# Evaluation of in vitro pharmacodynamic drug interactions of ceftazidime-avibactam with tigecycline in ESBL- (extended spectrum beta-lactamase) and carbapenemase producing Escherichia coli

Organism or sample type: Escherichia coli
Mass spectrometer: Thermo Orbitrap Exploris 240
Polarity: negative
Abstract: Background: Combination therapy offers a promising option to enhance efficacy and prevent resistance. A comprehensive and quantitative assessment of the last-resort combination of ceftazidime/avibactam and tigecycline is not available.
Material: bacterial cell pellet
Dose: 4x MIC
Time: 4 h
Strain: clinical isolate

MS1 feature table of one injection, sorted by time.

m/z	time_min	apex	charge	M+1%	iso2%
160.0518	1.51	1.6e5	-	-	-
146.0362	1.51	1.6e5	-	-	-
226.0849	1.51	1.6e5	-	-	-
137.0359	1.51	1.4e5	-	-	-
146.0473	1.51	1.4e5	-	-	-
228.0892	1.51	1.4e5	-	-	-
295.1375	1.51	1.3e5	-	-	-
250.0849	1.51	1.2e5	-	-	-
74.0248	1.51	1.0e5	-	-	-
98.0361	1.51	9.9e4	-	-	-
176.0944	1.51	8.8e4	-	-	-
115.0514	1.51	8.5e4	-	-	-
94.0412	1.51	7.5e4	-	-	-
249.1134	1.52	1.8e6	1	13	-
68.0143	1.52	8.1e5	-	-	-
195.1392	1.52	3.2e5	-	-	-
98.0248	1.52	2.3e5	-	-	-
119.0252	1.52	9.2e4	-	-	-
178.0624	1.52	8.9e4	-	-	-
90.0098	1.54	1.4e6	-	-	-
66.0098	1.54	1.0e6	-	-	-
99.0201	1.54	7.9e5	-	-	-
252.1005	1.54	6.4e5	-	-	-
108.0204	1.54	6.2e5	-	-	-
69.0095	1.54	6.0e5	-	-	-
239.1052	1.54	4.0e5	-	-	-
266.1161	1.54	4.0e5	-	-	-
120.0205	1.54	2.9e5	-	-	-
264.1005	1.54	2.9e5	-	-	-
270.2077	1.54	2.8e5	-	-	-
158.0474	1.54	2.8e5	-	-	-
93.0095	1.54	2.3e5	-	-	-
305.1271	1.54	2.2e5	-	-	-
240.1005	1.54	1.9e5	-	-	-
238.0847	1.54	1.9e5	-	-	-
280.1318	1.54	1.3e5	-	-	-
218.1048	1.54	1.1e5	-	-	-
116.9287	1.55	1.6e6	-	-	-
185.1185	1.55	1.0e6	-	-	-
141.0923	1.55	6.0e5	-	-	-
83.1698	1.55	3.9e5	-	-	-
281.1429	1.55	1.2e5	-	-	-
345.1016	1.55	8.7e4	-	-	-
239.1291	1.56	9.4e5	1	18	-
759.5175	1.56	8.1e5	1	39	-
236.0965	1.56	6.3e5	-	-	-
85.9491	1.56	4.8e5	-	-	-
215.1654	1.56	3.9e5	-	-	-
277.1446	1.56	3.2e5	-	-	-
249.1532	1.56	2.6e5	-	-	-
771.5177	1.56	2.6e5	1	64	-
295.1552	1.56	2.1e5	-	-	-
151.0766	1.56	2.1e5	-	-	-
229.1810	1.56	2.1e5	-	-	-
686.9724	1.56	2.0e5	-	-	-
787.5487	1.56	1.7e5	-	-	-
197.1549	1.56	1.6e5	-	-	-
801.4893	1.56	1.1e5	-	-	-
719.2280	1.56	9.3e4	-	-	-
242.1481	1.56	8.4e4	-	-	-
691.4551	1.57	1.9e6	1	41	-
83.0584	1.57	1.7e6	-	-	-
717.4710	1.57	1.4e6	1	38	-
761.5340	1.57	7.4e5	1	43	-
722.5045	1.57	7.2e5	-	-	-
80.0553	1.57	6.4e5	-	-	-
82.8345	1.57	6.3e5	-	-	-
705.4708	1.57	5.4e5	1	51	-
247.1374	1.57	5.4e5	-	-	-
79.9430	1.57	3.2e5	-	-	-
83.0576	1.57	3.0e5	-	-	-
707.4871	1.57	2.8e5	-	-	-
279.1602	1.57	2.5e5	-	-	-
85.9997	1.57	2.0e5	-	-	-
743.4864	1.57	2.0e5	-	-	-
86.0606	1.57	1.9e5	-	-	-
355.1955	1.57	1.9e5	-	-	-
235.1375	1.57	1.5e5	-	-	-
179.8736	1.57	1.2e5	-	-	-
63.9927	1.57	1.2e5	-	-	-
285.2074	1.57	1.1e5	-	-	-
209.1549	1.58	1.8e6	1	16	-
255.1240	1.58	1.3e6	-	-	-
200.9996	1.58	8.3e5	-	-	-
131.0365	1.58	5.3e5	-	-	-
327.1639	1.58	4.8e5	-	-	-
845.6572	1.58	4.3e5	1	74	-
763.5119	1.58	4.3e5	-	-	-
665.4401	1.58	4.2e5	-	-	-
341.1796	1.58	3.8e5	-	-	-
735.4819	1.58	3.4e5	-	-	-
645.4502	1.58	2.5e5	-	-	-
701.9956	1.58	1.9e5	-	-	-
203.8691	1.59	1.9e6	-	-	-
269.1396	1.59	1.8e6	1	18	-
125.9004	1.59	1.5e6	-	-	-
206.9600	1.59	9.5e5	-	-	-
459.2060	1.59	9.5e5	-	-	-
728.5231	1.59	9.2e5	1	49	15
181.0178	1.59	8.7e5	-	-	-
125.8992	1.59	8.6e5	-	-	-
201.1498	1.59	6.8e5	-	-	-
257.1396	1.59	5.8e5	-	-	-
241.1447	1.59	5.6e5	-	-	-
691.5109	1.59	5.4e5	-	-	-
273.1344	1.59	5.1e5	-	-	-
105.9550	1.59	5.1e5	-	-	-
229.1446	1.59	4.8e5	-	-	-
700.4891	1.59	4.5e5	-	-	-
127.8975	1.59	4.5e5	-	-	-
211.1341	1.59	4.4e5	-	-	-
118.0412	1.59	4.2e5	-	-	-
207.8656	1.59	3.7e5	-	-	-
79.3906	1.59	3.6e5	-	-	-
285.1344	1.59	3.5e5	-	-	-
292.8019	1.59	3.5e5	-	-	-
325.1661	1.59	3.3e5	-	-	-
237.0804	1.59	2.8e5	-	-	-
217.1084	1.59	2.7e5	-	-	-
259.1188	1.59	2.6e5	-	-	-
257.1033	1.59	2.5e5	-	-	-
76.6114	1.59	2.4e5	-	-	-
79.6146	1.59	2.3e5	-	-	-
153.0923	1.59	2.3e5	-	-	-
267.0908	1.59	2.3e5	-	-	-
171.9580	1.59	2.0e5	-	-	-
283.1190	1.59	1.8e5	-	-	-
243.1603	1.59	1.7e5	-	-	-
712.4917	1.59	1.6e5	-	-	-
99.0089	1.59	1.1e5	-	-	-
183.1028	1.60	1.8e6	-	-	-
277.1229	1.60	1.7e6	-	-	-
200.0930	1.60	1.6e6	-	-	-
269.8896	1.60	1.6e6	-	-	-
157.0872	1.60	1.6e6	-	-	-
159.1029	1.60	1.6e6	-	-	-
245.8451	1.60	1.6e6	-	-	-
149.9449	1.60	1.6e6	-	-	-
247.8432	1.60	1.5e6	-	-	-
660.4610	1.60	1.5e6	1	41	-
205.8673	1.60	1.5e6	-	-	-
303.7656	1.60	1.4e6	-	-	-
169.0984	1.60	1.4e6	-	-	-
433.7525	1.60	1.4e6	2	58	-
187.0978	1.60	1.3e6	-	-	-
169.0872	1.60	1.2e6	-	-	-
336.7762	1.60	1.2e6	-	-	-
271.8878	1.60	1.2e6	-	-	-
447.7682	1.60	1.1e6	2	58	-
216.8304	1.60	1.1e6	-	-	-
85.0296	1.60	1.1e6	-	-	-
227.1291	1.60	1.1e6	-	-	-
228.1607	1.60	1.1e6	-	-	-
103.9568	1.60	9.8e5	-	-	-
197.0822	1.60	8.7e5	-	-	-
301.7676	1.60	8.7e5	-	-	-
155.0716	1.60	8.4e5	-	-	-
305.7636	1.60	8.3e5	-	-	-
213.1134	1.60	8.3e5	-	-	-
196.9721	1.60	8.2e5	-	-	-
266.0745	1.60	8.2e5	-	-	-
201.1134	1.60	8.2e5	-	-	-
259.1090	1.60	8.1e5	-	-	-
217.1447	1.60	7.3e5	-	-	-
207.0123	1.60	7.1e5	-	-	-
199.1090	1.60	7.0e5	-	-	-
334.7780	1.60	6.9e5	-	-	-
156.1032	1.60	6.7e5	-	-	-
240.8758	1.60	6.4e5	-	-	-
419.7369	1.60	6.1e5	2	30	-
173.0821	1.60	6.0e5	-	-	-
199.0978	1.60	5.8e5	-	-	-
216.9944	1.60	5.7e5	-	-	-
127.0766	1.60	5.5e5	-	-	-
249.8407	1.60	5.4e5	-	-	-
215.1290	1.60	5.1e5	-	-	-
407.7372	1.60	4.8e5	-	-	-
237.1135	1.60	4.7e5	-	-	-
294.8001	1.60	4.6e5	-	-	-
241.1083	1.60	4.5e5	-	-	-
231.1603	1.60	4.4e5	-	-	-
275.1403	1.60	4.3e5	-	-	-
215.0928	1.60	4.2e5	-	-	-
225.1497	1.60	4.0e5	-	-	-
203.0828	1.60	3.9e5	-	-	-
211.0979	1.60	3.9e5	-	-	-
203.1292	1.60	3.8e5	-	-	-
197.1185	1.60	3.8e5	-	-	-
231.1240	1.60	3.8e5	-	-	-
674.4766	1.60	3.8e5	-	-	-
245.1395	1.60	3.8e5	-	-	-
225.1134	1.60	3.7e5	-	-	-
251.0594	1.60	3.6e5	-	-	-
243.1239	1.60	3.3e5	-	-	-
227.0928	1.60	3.2e5	-	-	-
130.0592	1.60	3.2e5	-	-	-
185.0821	1.60	3.2e5	-	-	-
271.1553	1.60	3.2e5	-	-	-
634.4450	1.60	3.1e5	-	-	-
181.0872	1.60	2.9e5	-	-	-
